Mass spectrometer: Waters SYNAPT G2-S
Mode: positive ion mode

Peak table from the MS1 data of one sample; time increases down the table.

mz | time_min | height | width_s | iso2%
875.745 | 17.08 | 3.6e2 | 6 | -
381.203 | 17.08 | 4.5e2 | 7 | -
377.205 | 17.08 | 4.3e2 | 2 | -
837.733 | 17.08 | 3.9e2 | 20 | -
177.071 | 17.09 | 5.0e2 | 3 | -
173.060 | 17.09 | 4.6e2 | 4 | -
797.700 | 17.09 | 4.2e2 | 2 | -
851.744 | 17.09 | 3.9e2 | 9 | -
835.720 | 17.09 | 3.4e2 | 14 | -
862.745 | 17.09 | 4.2e2 | 11 | -
363.195 | 17.09 | 3.4e2 | 6 | -
251.031 | 17.09 | 4.3e2 | 13 | -
237.051 | 17.10 | 4.3e2 | 3 | -
823.716 | 17.13 | 4.3e2 | 16 | -
810.712 | 17.14 | 6.5e2 | 12 | -
796.693 | 17.14 | 4.9e2 | 4 | -
395.050 | 17.14 | 4.2e2 | 18 | -
162.045 | 17.14 | 3.2e2 | 1 | -
874.739 | 17.15 | 6.8e2 | 4 | -
836.728 | 17.15 | 6.4e2 | 6 | -
863.749 | 17.15 | 3.3e2 | 6 | -
250.071 | 17.15 | 4.2e2 | 12 | -
904.772 | 17.15 | 3.4e2 | 4 | -
796.703 | 17.18 | 5.6e2 | 7 | -
655.217 | 17.20 | 5.6e2 | 7 | -
236.060 | 17.20 | 4.7e2 | 7 | -
874.752 | 17.20 | 4.3e2 | 9 | -
813.247 | 17.20 | 4.3e2 | 5 | -
878.772 | 17.23 | 3.4e2 | 13 | -
280.130 | 17.26 | 5.9e2 | 8 | -
655.223 | 17.26 | 5.7e2 | 15 | -
351.098 | 17.26 | 5.3e2 | 12 | -
903.774 | 17.26 | 3.9e2 | 34 | -
864.757 | 17.28 | 3.8e2 | 25 | -
120.013 | 17.28 | 3.5e2 | 7 | -
361.175 | 17.32 | 5.0e2 | 11 | -
341.210 | 17.32 | 3.7e2 | 7 | -
325.189 | 17.32 | 3.7e2 | 13 | -
877.756 | 17.32 | 6.4e2 | 9 | -
825.732 | 17.32 | 4.8e2 | 41 | -
250.070 | 17.32 | 4.7e2 | 8 | -
656.212 | 17.32 | 3.9e2 | 10 | -
839.743 | 17.32 | 3.9e2 | 9 | -
219.081 | 17.32 | 3.8e2 | 8 | -
298.139 | 17.32 | 3.5e2 | 9 | -
178.052 | 17.32 | 3.4e2 | 10 | -
431.167 | 17.32 | 3.2e2 | 34 | -
810.718 | 17.35 | 6.7e2 | 8 | -
150.026 | 17.35 | 4.6e2 | 26 | -
920.276 | 17.35 | 3.9e2 | 5 | -
117.998 | 17.36 | 5.9e2 | 4 | -
238.020 | 17.36 | 5.1e2 | 11 | -
361.080 | 17.36 | 4.9e2 | 19 | -
348.179 | 17.36 | 4.4e2 | 24 | -
177.070 | 17.36 | 4.1e2 | 11 | -
866.274 | 17.37 | 7.0e2 | 16 | -
425.134 | 17.37 | 4.4e2 | 18 | -
326.163 | 17.37 | 3.5e2 | 21 | -
427.058 | 17.39 | 3.7e2 | 19 | -
382.204 | 17.41 | 3.6e2 | 11 | -
231.101 | 17.43 | 6.3e2 | 15 | -
142.035 | 17.43 | 3.6e2 | 30 | -
447.113 | 17.43 | 3.6e2 | 14 | -
902.770 | 17.43 | 6.6e2 | 18 | -
877.766 | 17.43 | 4.6e2 | 14 | -
192.073 | 17.43 | 4.6e2 | 10 | -
947.275 | 17.43 | 4.5e2 | 8 | -
409.231 | 17.43 | 4.3e2 | 26 | -
920.283 | 17.44 | 5.7e2 | 15 | -
161.059 | 17.45 | 6.8e2 | 14 | -
824.734 | 17.45 | 5.8e2 | 11 | -
280.126 | 17.45 | 5.2e2 | 8 | -
551.605 | 17.45 | 5.0e2 | 19 | -
851.745 | 17.45 | 4.4e2 | 34 | -
116.021 | 17.45 | 4.3e2 | 18 | -
862.743 | 17.45 | 3.9e2 | 14 | -
118.001 | 17.45 | 3.3e2 | 10 | -
325.185 | 17.45 | 7.1e2 | 14 | -
238.019 | 17.45 | 6.0e2 | 12 | -
473.382 | 17.45 | 5.8e2 | 15 | -
341.207 | 17.45 | 4.7e2 | 14 | -
206.134 | 17.45 | 3.5e2 | 6 | -
1080.319 | 17.45 | 3.3e2 | 10 | -
822.711 | 17.49 | 4.5e2 | 33 | -
299.169 | 17.49 | 3.9e2 | 20 | -
838.744 | 17.53 | 5.0e2 | 31 | -
339.166 | 17.53 | 4.3e2 | 12 | -
424.241 | 17.55 | 4.5e2 | 72 | -
945.777 | 17.55 | 4.2e2 | 14 | -
202.084 | 17.57 | 3.9e2 | 32 | -
269.107 | 17.59 | 6.0e2 | 32 | -
298.142 | 17.61 | 4.1e2 | 21 | -
848.732 | 17.61 | 3.5e2 | 23 | -
349.180 | 17.61 | 3.3e2 | 18 | -
367.223 | 17.63 | 6.2e2 | 53 | -
257.125 | 17.63 | 5.1e2 | 23 | -
239.013 | 17.63 | 4.8e2 | 34 | -
335.167 | 17.63 | 4.2e2 | 38 | -
1079.310 | 17.63 | 3.9e2 | 6 | -
904.781 | 17.63 | 3.9e2 | 20 | -
331.155 | 17.63 | 3.6e2 | 21 | -
87.026 | 17.63 | 3.2e2 | 29 | -
388.130 | 17.65 | 6.2e2 | 45 | 31
323.172 | 17.65 | 6.0e2 | 14 | -
131.050 | 17.65 | 5.3e2 | 18 | -
180.994 | 17.65 | 4.7e2 | 4 | -
140.964 | 17.65 | 4.3e2 | 33 | -
232.099 | 17.65 | 3.8e2 | 17 | -
382.201 | 17.65 | 3.2e2 | 9 | -
920.274 | 17.65 | 7.2e2 | 13 | -
321.136 | 17.65 | 6.7e2 | 17 | -
407.216 | 17.65 | 5.9e2 | 9 | -
323.168 | 17.65 | 5.5e2 | 17 | -
391.221 | 17.65 | 4.4e2 | 8 | -
839.747 | 17.65 | 3.8e2 | 14 | -
877.759 | 17.65 | 3.7e2 | 12 | -
267.127 | 17.65 | 3.2e2 | 36 | -
250.995 | 17.66 | 6.0e2 | 22 | -
813.250 | 17.66 | 5.4e2 | 29 | -
852.759 | 17.66 | 5.1e2 | 27 | -
256.114 | 17.66 | 4.3e2 | 16 | -
307.157 | 17.66 | 3.8e2 | 26 | -
397.194 | 17.66 | 3.6e2 | 7 | -
87.091 | 17.66 | 3.5e2 | 35 | -
118.995 | 17.66 | 3.4e2 | 42 | -
354.097 | 17.66 | 3.3e2 | 13 | -
1106.810 | 17.66 | 3.3e2 | 7 | -
231.099 | 17.67 | 7.1e2 | 14 | -
259.102 | 17.67 | 5.5e2 | 58 | -
974.273 | 17.67 | 4.6e2 | 21 | -
239.016 | 17.67 | 4.1e2 | 37 | -
152.115 | 17.67 | 3.8e2 | 49 | -
904.790 | 17.67 | 3.4e2 | 34 | -
339.164 | 17.72 | 6.8e2 | 9 | -
948.280 | 17.72 | 4.3e2 | 13 | -
919.781 | 17.72 | 3.8e2 | 19 | -
263.033 | 17.72 | 3.2e2 | 8 | -
867.289 | 17.75 | 4.8e2 | 14 | -
98.974 | 17.75 | 3.6e2 | 23 | -
275.097 | 17.75 | 3.4e2 | 50 | -
302.142 | 17.75 | 3.3e2 | 25 | -
374.197 | 17.75 | 3.2e2 | 33 | -
878.771 | 17.77 | 5.7e2 | 17 | -
395.045 | 17.77 | 5.4e2 | 7 | -
293.077 | 17.77 | 4.6e2 | 34 | -
250.070 | 17.77 | 4.6e2 | 24 | -
946.274 | 17.77 | 4.5e2 | 27 | -
255.029 | 17.77 | 3.4e2 | 5 | -
349.173 | 17.77 | 3.2e2 | 6 | -
145.028 | 17.79 | 5.9e2 | 25 | -
420.247 | 17.79 | 3.3e2 | 10 | -
389.206 | 17.80 | 6.6e2 | 46 | -
74.060 | 17.80 | 4.7e2 | 64 | -
868.277 | 17.80 | 4.7e2 | 20 | -
195.155 | 17.80 | 3.5e2 | 17 | -
906.802 | 17.80 | 3.3e2 | 12 | -
214.197 | 17.80 | 3.3e2 | 15 | -
277.112 | 17.82 | 3.7e2 | 27 | -
457.175 | 17.82 | 4.1e2 | 29 | -
424.147 | 17.82 | 3.8e2 | 39 | -
299.170 | 17.82 | 3.6e2 | 9 | -
171.145 | 17.82 | 3.3e2 | 43 | -
128.116 | 17.82 | 3.3e2 | 15 | -
511.127 | 17.82 | 3.3e2 | 45 | -
213.073 | 17.83 | 5.9e2 | 41 | -
275.039 | 17.83 | 4.5e2 | 9 | -
350.162 | 17.87 | 4.9e2 | 7 | -
371.104 | 17.87 | 4.2e2 | 23 | -
299.152 | 17.87 | 3.9e2 | 44 | -
293.040 | 17.87 | 6.4e2 | 68 | -
361.177 | 17.87 | 6.2e2 | 38 | -
120.010 | 17.87 | 4.4e2 | 12 | -
293.077 | 17.87 | 3.9e2 | 23 | -
285.325 | 17.87 | 3.6e2 | 11 | -
179.050 | 17.87 | 3.4e2 | 52 | -
814.250 | 17.88 | 7.0e2 | 14 | -
919.280 | 17.88 | 6.8e2 | 26 | -
127.019 | 17.88 | 4.6e2 | 40 | -
825.735 | 17.88 | 3.5e2 | 16 | -
111.090 | 17.89 | 6.7e2 | 16 | -
365.178 | 17.89 | 6.5e2 | 40 | -
121.030 | 17.89 | 5.5e2 | 22 | -
945.778 | 17.89 | 5.4e2 | 19 | -
282.145 | 17.89 | 5.1e2 | 14 | -
199.004 | 17.89 | 5.1e2 | 17 | -
338.089 | 17.89 | 4.5e2 | 19 | -
1106.309 | 17.89 | 3.7e2 | 38 | -
1052.808 | 17.89 | 3.3e2 | 9 | -
338.084 | 17.89 | 6.8e2 | 16 | -
383.216 | 17.89 | 5.8e2 | 57 | -
62.990 | 17.89 | 5.2e2 | 8 | -
257.125 | 17.89 | 4.5e2 | 11 | -
786.747 | 17.89 | 4.0e2 | 23 | -
787.743 | 17.89 | 3.5e2 | 22 | -
220.007 | 17.89 | 3.4e2 | 22 | -
339.161 | 17.89 | 3.3e2 | 18 | -
127.084 | 17.98 | 3.3e2 | 68 | -
161.049 | 18.00 | 6.6e2 | 22 | -
79.054 | 18.07 | 7.0e2 | 44 | -
361.351 | 18.07 | 4.6e2 | 27 | -
